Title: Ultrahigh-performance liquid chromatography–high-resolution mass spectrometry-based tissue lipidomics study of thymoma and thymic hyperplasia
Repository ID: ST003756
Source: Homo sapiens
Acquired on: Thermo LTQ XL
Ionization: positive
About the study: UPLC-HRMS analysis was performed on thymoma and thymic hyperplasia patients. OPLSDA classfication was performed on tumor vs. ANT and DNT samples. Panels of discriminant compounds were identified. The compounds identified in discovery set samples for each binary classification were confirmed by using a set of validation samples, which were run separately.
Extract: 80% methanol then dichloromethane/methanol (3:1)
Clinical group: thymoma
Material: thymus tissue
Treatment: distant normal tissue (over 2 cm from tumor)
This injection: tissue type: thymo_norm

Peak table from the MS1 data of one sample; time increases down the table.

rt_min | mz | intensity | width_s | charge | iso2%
0.98 | 452.393 | 7.1e3 | 5 | - | -
0.98 | 817.207 | 6.9e3 | 5 | - | -
0.98 | 130.590 | 6.4e3 | 5 | - | -
0.98 | 315.411 | 6.4e3 | 4 | - | -
0.98 | 596.353 | 6.2e3 | 5 | - | -
0.98 | 688.415 | 6.2e3 | 8 | - | -
0.98 | 353.351 | 5.0e3 | 7 | - | -
0.99 | 622.405 | 5.0e4 | 6 | - | -
0.99 | 665.448 | 4.0e4 | 5 | - | -
0.99 | 384.346 | 3.4e4 | 18 | - | -
0.99 | 1001.653 | 3.1e4 | 6 | 1 | -
0.99 | 254.248 | 3.0e4 | 5 | - | -
0.99 | 526.429 | 2.9e4 | 6 | - | -
0.99 | 145.170 | 1.7e4 | 7 | - | -
0.99 | 496.315 | 1.6e4 | 5 | - | -
0.99 | 446.419 | 1.5e4 | 5 | - | -
0.99 | 933.593 | 1.4e4 | 5 | - | -
0.99 | 522.329 | 1.3e4 | 5 | - | -
0.99 | 297.082 | 1.1e4 | 4 | - | -
0.99 | 648.421 | 1.1e4 | 7 | - | -
0.99 | 878.536 | 1.1e4 | 5 | - | -
0.99 | 638.437 | 1.1e4 | 5 | - | -
0.99 | 501.333 | 9.1e3 | 5 | - | -
0.99 | 530.304 | 8.6e3 | 4 | - | -
0.99 | 846.219 | 7.8e3 | 6 | - | -
0.99 | 408.367 | 7.7e3 | 5 | - | -
0.99 | 876.520 | 5.9e3 | 10 | - | -
1.01 | 508.434 | 7.4e4 | 5 | 1 | -
1.01 | 548.369 | 7.4e4 | 6 | 1 | -
1.01 | 427.355 | 4.7e4 | 5 | 1 | -
1.01 | 409.341 | 4.6e4 | 6 | 1 | -
1.01 | 445.366 | 4.3e4 | 5 | - | -
1.01 | 692.446 | 3.1e4 | 13 | 1 | -
1.01 | 660.421 | 2.1e4 | 5 | - | -
1.01 | 128.070 | 2.0e4 | 6 | - | -
1.01 | 352.295 | 1.8e4 | 6 | - | -
1.01 | 550.269 | 1.8e4 | 6 | - | -
1.01 | 718.462 | 1.7e4 | 8 | 1 | -
1.01 | 730.461 | 1.4e4 | 8 | - | -
1.01 | 485.358 | 1.3e4 | 6 | - | -
1.01 | 120.078 | 9.8e3 | 6 | - | -
1.01 | 399.320 | 8.5e3 | 6 | - | -
1.01 | 598.376 | 8.2e3 | 6 | - | -
1.01 | 772.509 | 7.6e3 | 6 | - | -
1.01 | 635.409 | 6.0e3 | 13 | - | -
1.01 | 364.341 | 4.9e3 | 8 | - | -
1.02 | 336.310 | 4.2e4 | 6 | - | -
1.02 | 482.403 | 3.8e4 | 5 | - | -
1.02 | 312.362 | 3.2e4 | 4 | - | -
1.02 | 322.273 | 2.6e4 | 4 | - | -
1.02 | 328.320 | 2.4e4 | 5 | - | -
1.02 | 383.326 | 1.8e4 | 7 | - | -
1.02 | 533.502 | 1.3e4 | 5 | - | -
1.02 | 305.247 | 1.1e4 | 4 | - | -
1.02 | 708.140 | 8.3e3 | 5 | - | -
1.02 | 427.319 | 7.2e3 | 6 | - | -
1.02 | 985.619 | 7.2e3 | 6 | - | -
1.02 | 556.337 | 7.1e3 | 6 | - | -
1.02 | 522.273 | 6.5e3 | 5 | - | -
1.02 | 861.528 | 6.4e3 | 11 | - | -
1.02 | 447.345 | 5.6e3 | 4 | - | -
1.04 | 438.377 | 3.8e4 | 6 | - | -
1.04 | 662.436 | 3.7e4 | 7 | 1 | -
1.04 | 369.310 | 3.3e4 | 6 | 1 | -
1.04 | 663.778 | 1.8e4 | 7 | 3 | -
1.04 | 480.332 | 1.7e4 | 6 | - | -
1.04 | 693.128 | 1.6e4 | 6 | - | -
1.04 | 423.320 | 1.2e4 | 6 | - | -
1.04 | 430.273 | 1.2e4 | 5 | - | -
1.04 | 552.327 | 7.4e3 | 12 | - | -
1.04 | 732.390 | 7.2e3 | 4 | - | -
1.04 | 385.349 | 7.2e3 | 13 | - | -
1.04 | 292.284 | 6.0e3 | 5 | - | -
1.04 | 578.343 | 5.2e3 | 5 | - | -
1.05 | 510.353 | 2.1e4 | 8 | 1 | -
1.05 | 678.452 | 1.1e4 | 5 | 3 | -
1.05 | 468.307 | 1.0e4 | 9 | - | -
1.05 | 360.346 | 9.7e3 | 5 | - | -
1.05 | 862.542 | 9.2e3 | 16 | - | -
1.05 | 755.527 | 7.2e3 | 5 | - | -
1.05 | 1009.666 | 6.1e3 | 6 | - | -
1.05 | 748.437 | 5.4e3 | 11 | - | -
1.05 | 790.484 | 4.9e3 | 8 | - | -
1.05 | 750.451 | 4.9e3 | 9 | - | -
1.07 | 394.351 | 3.3e4 | 6 | - | -
1.07 | 302.245 | 3.1e4 | 4 | - | -
1.07 | 716.395 | 2.3e4 | 6 | 1 | -
1.07 | 964.637 | 2.2e4 | 7 | 2 | -
1.07 | 554.173 | 1.8e4 | 5 | - | -
1.07 | 583.321 | 1.4e4 | 6 | - | -
1.07 | 263.237 | 1.3e4 | 5 | - | -
1.07 | 364.215 | 1.3e4 | 8 | - | -
1.07 | 844.530 | 8.1e3 | 23 | 1 | -
1.07 | 693.799 | 7.6e3 | 6 | - | -
1.07 | 760.574 | 7.5e3 | 5 | - | -
1.07 | 427.297 | 6.6e3 | 4 | - | -
1.07 | 580.394 | 5.6e3 | 9 | - | -
1.07 | 442.345 | 5.4e3 | 4 | - | -
1.07 | 736.435 | 5.3e3 | 7 | - | -
1.08 | 325.321 | 3.1e4 | 7 | 1 | -
1.08 | 601.332 | 2.5e4 | 6 | - | -
1.08 | 618.359 | 2.2e4 | 7 | 1 | -
1.08 | 298.346 | 1.7e4 | 5 | - | -
1.08 | 382.439 | 1.7e4 | 5 | - | -
1.08 | 716.548 | 1.6e4 | 6 | 1 | -
1.08 | 986.650 | 1.5e4 | 7 | 1 | -
1.08 | 456.288 | 1.1e4 | 7 | - | -
1.08 | 624.348 | 8.4e3 | 8 | - | -
1.08 | 606.410 | 6.8e3 | 11 | - | -
1.08 | 708.406 | 6.7e3 | 7 | - | -
1.08 | 305.156 | 6.4e3 | 7 | - | -
1.08 | 696.441 | 5.9e3 | 5 | - | -
1.08 | 686.435 | 5.4e3 | 6 | - | -
1.10 | 676.453 | 8.1e4 | 7 | 1 | -
1.10 | 942.624 | 4.8e4 | 6 | 2 | -
1.10 | 482.359 | 3.7e4 | 6 | - | -
1.10 | 350.326 | 2.7e4 | 6 | - | -
1.10 | 678.431 | 2.6e4 | 7 | - | -
1.10 | 672.522 | 2.3e4 | 6 | 1 | -
1.10 | 634.429 | 1.9e4 | 6 | 3 | -
1.10 | 824.561 | 1.9e4 | 6 | 1 | -
1.10 | 649.103 | 1.9e4 | 7 | 3 | -
1.10 | 532.337 | 1.9e4 | 7 | 1 | -
1.10 | 688.451 | 1.0e4 | 8 | - | -
1.10 | 619.753 | 1.0e4 | 6 | 3 | -
1.10 | 733.516 | 8.3e3 | 5 | 2 | -
1.10 | 369.382 | 7.1e3 | 5 | - | -
1.10 | 388.393 | 5.6e3 | 8 | - | -
1.10 | 116.106 | 5.4e3 | 12 | - | -
1.10 | 863.544 | 4.7e3 | 10 | - | -
1.12 | 920.611 | 6.2e4 | 6 | 2 | -
1.12 | 186.043 | 4.7e4 | 15 | - | -
1.12 | 311.013 | 3.5e4 | 19 | - | -
1.12 | 628.497 | 3.1e4 | 5 | 1 | -
1.12 | 508.374 | 2.5e4 | 7 | - | -
1.12 | 438.296 | 2.2e4 | 5 | - | -
1.12 | 354.336 | 2.1e4 | 9 | 1 | -
1.12 | 652.379 | 1.6e4 | 7 | - | -
1.12 | 689.489 | 1.5e4 | 5 | 2 | -
1.12 | 116.143 | 1.5e4 | 10 | - | -
1.12 | 848.561 | 1.2e4 | 10 | 1 | -
1.12 | 667.475 | 1.2e4 | 5 | 2 | -
1.12 | 711.502 | 9.7e3 | 6 | 2 | -
1.12 | 488.392 | 8.8e3 | 10 | - | -
1.12 | 694.426 | 8.1e3 | 9 | - | -
1.12 | 292.263 | 6.5e3 | 5 | - | -
1.12 | 362.325 | 6.0e3 | 9 | - | -
1.12 | 662.401 | 5.9e3 | 7 | - | -
1.12 | 267.982 | 5.6e3 | 10 | - | -
1.13 | 834.582 | 2.6e4 | 6 | 1 | -
1.13 | 115.122 | 1.9e4 | 9 | - | -
1.13 | 676.415 | 1.7e4 | 6 | 1 | -
1.13 | 328.295 | 1.7e4 | 6 | - | -
1.13 | 846.545 | 1.5e4 | 10 | 1 | -
1.13 | 454.387 | 1.4e4 | 7 | - | -
1.13 | 399.393 | 1.4e4 | 4 | - | -
1.13 | 125.986 | 1.4e4 | 9 | - | -
1.13 | 822.546 | 1.2e4 | 9 | 1 | -
1.13 | 605.077 | 1.2e4 | 4 | 3 | -
1.13 | 637.414 | 1.1e4 | 5 | - | -
1.13 | 284.331 | 9.3e3 | 7 | - | -
1.13 | 634.406 | 9.1e3 | 11 | - | -
1.13 | 748.472 | 8.1e3 | 7 | - | -
1.13 | 328.232 | 7.5e3 | 10 | - | -
1.13 | 720.478 | 6.7e3 | 7 | - | -
1.13 | 842.514 | 6.5e3 | 9 | - | -
1.13 | 750.489 | 6.4e3 | 10 | - | -
1.13 | 223.148 | 5.6e3 | 12 | - | -
1.13 | 313.320 | 5.1e3 | 7 | - | -
1.13 | 306.300 | 4.8e3 | 4 | - | -
1.15 | 638.400 | 4.4e4 | 6 | 1 | -
1.15 | 584.471 | 3.3e4 | 7 | 1 | -
1.15 | 399.368 | 3.0e4 | 5 | - | -
1.15 | 113.107 | 2.5e4 | 12 | - | -
1.15 | 436.340 | 2.2e4 | 7 | 1 | -
1.15 | 623.450 | 1.7e4 | 5 | 2 | -
1.15 | 103.122 | 1.3e4 | 10 | - | -
1.15 | 558.353 | 1.1e4 | 7 | 1 | -
1.15 | 666.395 | 7.8e3 | 8 | - | -
1.15 | 240.180 | 6.8e3 | 9 | - | -
1.15 | 702.467 | 6.8e3 | 9 | - | -
1.15 | 343.331 | 5.5e3 | 6 | - | -
1.15 | 718.426 | 4.8e3 | 7 | - | -
1.16 | 177.033 | 8.4e4 | 18 | - | -
1.16 | 804.536 | 5.2e4 | 13 | 1 | -
1.16 | 540.445 | 4.5e4 | 5 | 1 | -
1.16 | 145.169 | 3.8e4 | 9 | - | -
1.16 | 734.493 | 3.4e4 | 6 | 1 | -
1.16 | 645.463 | 2.0e4 | 5 | 2 | -
1.16 | 608.390 | 1.7e4 | 7 | - | -
1.16 | 831.554 | 1.1e4 | 20 | - | -
1.16 | 274.269 | 1.1e4 | 22 | - | -
1.16 | 708.475 | 6.6e3 | 25 | - | -
1.16 | 982.548 | 6.3e3 | 10 | - | -
1.16 | 516.424 | 5.7e3 | 11 | - | -
1.16 | 610.369 | 5.2e3 | 6 | - | -
1.16 | 139.122 | 4.9e3 | 7 | - | -
1.18 | 810.547 | 5.8e4 | 7 | 2 | -
1.18 | 496.419 | 4.7e4 | 6 | 1 | -
1.18 | 601.437 | 2.1e4 | 5 | 2 | -
1.18 | 535.517 | 1.9e4 | 4 | - | -
1.18 | 250.956 | 1.6e4 | 9 | - | -
1.18 | 579.424 | 1.3e4 | 4 | - | -
1.18 | 438.262 | 1.0e4 | 4 | - | -
1.18 | 634.369 | 7.9e3 | 10 | - | -
1.18 | 477.475 | 6.3e3 | 7 | - | -
1.18 | 502.387 | 6.2e3 | 4 | - | -
1.18 | 392.266 | 5.8e3 | 7 | - | -
1.18 | 453.395 | 5.3e3 | 8 | - | -
1.20 | 422.346 | 2.9e4 | 5 | - | -
1.20 | 474.356 | 2.5e4 | 5 | - | -
1.20 | 376.292 | 2.3e4 | 7 | - | -
1.20 | 596.353 | 2.1e4 | 6 | - | -
1.20 | 372.346 | 1.4e4 | 7 | - | -
1.20 | 680.447 | 1.0e4 | 8 | 1 | -
1.20 | 557.411 | 1.0e4 | 3 | - | -
1.20 | 595.368 | 7.0e3 | 4 | - | -
1.20 | 447.344 | 6.3e3 | 7 | - | -
1.21 | 273.290 | 2.6e4 | 4 | - | -
1.21 | 328.320 | 2.3e4 | 5 | - | -
1.21 | 274.281 | 1.1e4 | 15 | - | -
1.21 | 172.115 | 7.8e3 | 7 | - | -
1.23 | 425.372 | 3.2e4 | 7 | 1 | -
1.23 | 452.393 | 2.4e4 | 10 | - | -
1.23 | 561.534 | 2.1e4 | 9 | 1 | 83
1.23 | 339.336 | 2.1e4 | 8 | 1 | -
1.23 | 448.183 | 1.5e4 | 7 | - | -
1.23 | 636.456 | 1.3e4 | 7 | 1 | -
1.23 | 550.384 | 1.2e4 | 11 | 1 | -
1.23 | 371.100 | 1.1e4 | 5 | - | -
1.23 | 680.410 | 1.1e4 | 10 | - | -
1.23 | 310.310 | 9.0e3 | 11 | - | -
1.23 | 365.156 | 8.6e3 | 11 | - | -
1.23 | 459.356 | 8.0e3 | 5 | - | -
1.23 | 457.348 | 7.3e3 | 5 | - | -
1.23 | 1052.763 | 6.7e3 | 7 | - | -
1.23 | 398.246 | 5.7e3 | 14 | - | -
1.23 | 1096.791 | 5.1e3 | 4 | - | -
1.24 | 327.336 | 4.3e4 | 6 | 1 | -
1.24 | 623.527 | 4.0e4 | 5 | 1 | -
1.24 | 230.248 | 3.9e4 | 9 | - | -
1.24 | 789.034 | 3.4e4 | 8 | 2 | -
1.24 | 665.574 | 3.2e4 | 5 | 1 | -
1.24 | 715.488 | 3.0e4 | 6 | 1 | -
1.24 | 647.501 | 2.8e4 | 7 | 1 | -
1.24 | 648.421 | 2.4e4 | 9 | 1 | -
1.24 | 679.516 | 1.3e4 | 4 | - | -
1.24 | 535.399 | 1.1e4 | 4 | - | -
1.24 | 833.572 | 1.1e4 | 8 | - | -
1.24 | 912.794 | 8.5e3 | 4 | - | -
1.24 | 319.303 | 7.8e3 | 23 | - | -
1.24 | 566.343 | 7.4e3 | 6 | - | -
1.24 | 619.611 | 6.0e3 | 9 | - | -
1.24 | 472.355 | 4.8e3 | 16 | - | -
1.26 | 732.478 | 4.4e4 | 9 | 1 | -
1.26 | 996.759 | 3.6e4 | 6 | 1 | 16
1.26 | 366.230 | 3.0e4 | 7 | 1 | -
1.26 | 767.022 | 2.2e4 | 9 | 2 | -
1.26 | 664.416 | 2.2e4 | 7 | - | -
1.26 | 128.070 | 1.6e4 | 5 | - | -
1.26 | 458.304 | 1.6e4 | 14 | - | -
1.26 | 928.773 | 1.2e4 | 7 | 1 | -
1.26 | 564.569 | 1.2e4 | 9 | - | -
1.26 | 820.530 | 1.1e4 | 9 | 1 | -
1.26 | 631.526 | 9.1e3 | 7 | - | -
1.26 | 666.468 | 7.8e3 | 8 | - | -
1.26 | 140.889 | 7.6e3 | 7 | - | -
1.26 | 434.217 | 7.5e3 | 5 | - | -
1.26 | 368.326 | 7.1e3 | 4 | - | -
1.26 | 428.408 | 7.1e3 | 6 | - | -
1.26 | 785.502 | 7.0e3 | 8 | - | -
1.26 | 444.361 | 6.8e3 | 13 | - | -
1.26 | 513.384 | 6.6e3 | 4 | - | -
1.26 | 532.225 | 6.1e3 | 9 | - | -
1.26 | 662.472 | 6.1e3 | 7 | - | -
1.26 | 338.341 | 5.0e3 | 13 | - | -
1.26 | 198.709 | 4.9e3 | 34 | - | -
1.28 | 580.359 | 5.1e4 | 8 | 1 | -
1.28 | 694.463 | 4.6e4 | 7 | 1 | -
1.28 | 453.166 | 4.2e4 | 7 | 1 | -
1.28 | 408.367 | 2.6e4 | 5 | 1 | -
1.28 | 918.743 | 1.5e4 | 7 | - | -
1.28 | 411.357 | 1.5e4 | 7 | - | -
1.28 | 437.371 | 1.4e4 | 6 | 1 | -
1.28 | 863.792 | 1.3e4 | 7 | 2 | -
1.28 | 674.436 | 1.3e4 | 6 | 1 | -
1.28 | 723.157 | 1.3e4 | 6 | 2 | -
1.28 | 963.789 | 1.1e4 | 6 | - | -
1.28 | 650.400 | 9.4e3 | 8 | - | -
1.28 | 397.341 | 8.3e3 | 7 | - | -
1.28 | 349.182 | 7.7e3 | 12 | - | -
1.28 | 305.156 | 6.7e3 | 11 | - | -
1.28 | 1008.738 | 6.7e3 | 6 | - | -
1.28 | 236.167 | 6.1e3 | 7 | - | -
1.28 | 371.325 | 5.9e3 | 4 | - | -
1.28 | 968.570 | 4.8e3 | 11 | - | -
1.29 | 320.234 | 4.3e4 | 7 | 1 | -
1.29 | 788.542 | 4.0e4 | 7 | - | -
1.29 | 282.272 | 3.0e4 | 9 | 1 | -
1.29 | 802.519 | 2.4e4 | 12 | - | -
1.29 | 563.530 | 2.4e4 | 5 | 1 | -
1.29 | 693.478 | 1.9e4 | 7 | - | -
1.29 | 148.060 | 1.5e4 | 20 | - | -
1.29 | 888.556 | 8.3e3 | 23 | 1 | -
1.29 | 964.709 | 8.1e3 | 6 | - | -
1.29 | 794.819 | 8.0e3 | 19 | - | -
1.29 | 282.261 | 7.9e3 | 6 | - | -
1.29 | 429.311 | 7.1e3 | 11 | - | -
1.29 | 813.495 | 6.9e3 | 8 | 1 | -
1.29 | 619.161 | 6.7e3 | 8 | 1 | -
1.29 | 582.523 | 5.9e3 | 5 | - | -
1.29 | 764.491 | 5.5e3 | 5 | - | -
1.29 | 311.305 | 5.4e3 | 6 | - | -
1.29 | 563.478 | 5.3e3 | 7 | - | -
1.31 | 105.042 | 6.6e4 | 7 | - | -
1.31 | 634.536 | 5.6e4 | 5 | 1 | 8
1.31 | 147.112 | 5.2e4 | 7 | - | -
1.31 | 682.517 | 3.7e4 | 8 | 1 | -
1.31 | 282.284 | 3.5e4 | 10 | 1 | -
1.31 | 688.452 | 3.0e4 | 7 | 1 | -
1.31 | 509.341 | 2.9e4 | 10 | 1 | -
1.31 | 686.570 | 2.8e4 | 8 | 1 | -
1.31 | 766.520 | 2.8e4 | 9 | 1 | -
1.31 | 828.536 | 2.2e4 | 9 | 1 | -
1.31 | 746.494 | 1.5e4 | 7 | - | -
1.31 | 534.353 | 1.2e4 | 9 | - | -
1.31 | 748.161 | 1.0e4 | 4 | - | -
1.31 | 228.195 | 9.5e3 | 10 | - | -
1.31 | 112.086 | 8.4e3 | 9 | - | -
1.31 | 1045.763 | 6.8e3 | 5 | - | -
1.31 | 864.521 | 6.6e3 | 14 | - | -
1.31 | 122.080 | 6.4e3 | 8 | - | -
1.31 | 636.511 | 6.1e3 | 6 | - | -
1.31 | 299.311 | 5.0e3 | 7 | - | -
1.32 | 344.261 | 6.4e4 | 6 | 1 | -
1.32 | 437.192 | 4.9e4 | 10 | 1 | -
1.32 | 707.500 | 4.1e4 | 6 | 1 | -
1.32 | 685.517 | 3.2e4 | 7 | 1 | -
1.32 | 966.787 | 2.7e4 | 7 | 1 | 20
1.32 | 340.393 | 1.7e4 | 7 | - | -
1.32 | 830.551 | 1.7e4 | 24 | - | -
1.32 | 1198.024 | 1.6e4 | 6 | 1 | -
1.32 | 244.190 | 1.1e4 | 8 | - | -
1.32 | 408.307 | 1.1e4 | 5 | - | -
1.32 | 706.502 | 9.3e3 | 4 | - | -
1.32 | 652.416 | 9.1e3 | 8 | - | -
1.32 | 920.683 | 8.9e3 | 6 | - | -
1.32 | 318.240 | 8.9e3 | 11 | - | -
1.32 | 331.283 | 8.4e3 | 10 | - | -
1.32 | 916.751 | 8.4e3 | 7 | - | -
1.32 | 683.537 | 8.3e3 | 5 | - | -
1.32 | 906.567 | 8.2e3 | 8 | - | -
1.32 | 313.273 | 7.7e3 | 5 | - | -
1.32 | 320.255 | 7.7e3 | 7 | - | -
1.32 | 769.467 | 7.1e3 | 5 | - | -
1.32 | 897.446 | 6.9e3 | 7 | - | -
1.32 | 409.160 | 6.8e3 | 7 | - | -
1.32 | 612.553 | 6.4e3 | 6 | - | -
1.32 | 836.524 | 6.0e3 | 8 | - | -
1.32 | 813.542 | 6.0e3 | 13 | - | -
1.32 | 594.374 | 5.7e3 | 7 | - | -
1.32 | 685.574 | 5.6e3 | 6 | - | -
1.34 | 626.408 | 3.1e4 | 8 | 1 | -
1.34 | 690.529 | 2.4e4 | 6 | - | -
1.34 | 744.508 | 2.3e4 | 10 | 2 | -
1.34 | 696.506 | 1.7e4 | 9 | - | -
1.34 | 196.829 | 1.7e4 | 12 | - | -
1.34 | 415.235 | 1.5e4 | 8 | - | -
1.34 | 622.369 | 1.5e4 | 7 | - | -
1.34 | 838.540 | 1.1e4 | 9 | 1 | -
1.34 | 606.375 | 1.0e4 | 8 | - | -
1.34 | 364.341 | 1.0e4 | 10 | - | -
1.34 | 370.276 | 8.3e3 | 5 | - | -
1.34 | 198.705 | 7.7e3 | 14 | - | -
1.34 | 890.573 | 7.1e3 | 21 | - | -
1.34 | 720.479 | 6.4e3 | 15 | - | -
1.34 | 879.610 | 5.6e3 | 8 | - | -
1.34 | 815.560 | 5.6e3 | 13 | - | -
1.35 | 348.310 | 3.4e4 | 8 | - | -
1.35 | 401.246 | 2.6e4 | 8 | 1 | -
1.35 | 608.390 | 2.6e4 | 7 | 1 | -
1.35 | 296.294 | 1.5e4 | 10 | - | -
1.35 | 803.523 | 1.3e4 | 11 | - | -
1.35 | 876.658 | 1.1e4 | 7 | 1 | -
1.35 | 406.328 | 9.3e3 | 8 | - | -
1.35 | 770.490 | 5.5e3 | 10 | - | -
1.37 | 722.495 | 1.9e4 | 10 | 2 | -
1.37 | 461.303 | 1.5e4 | 8 | 1 | -
1.37 | 690.468 | 1.3e4 | 9 | - | -
1.37 | 589.564 | 7.7e3 | 9 | - | -
1.37 | 857.595 | 6.9e3 | 6 | 2 | -
1.37 | 546.434 | 5.8e3 | 6 | - | -
1.39 | 294.279 | 1.7e4 | 11 | - | -
1.39 | 832.632 | 1.4e4 | 6 | 1 | -
1.39 | 308.294 | 9.8e3 | 12 | - | -
1.39 | 646.404 | 8.0e3 | 8 | - | -
1.39 | 316.810 | 6.5e3 | 5 | - | -
1.39 | 632.390 | 6.5e3 | 8 | - | -
1.39 | 592.417 | 5.6e3 | 7 | - | -
1.40 | 786.525 | 3.2e4 | 12 | 1 | -
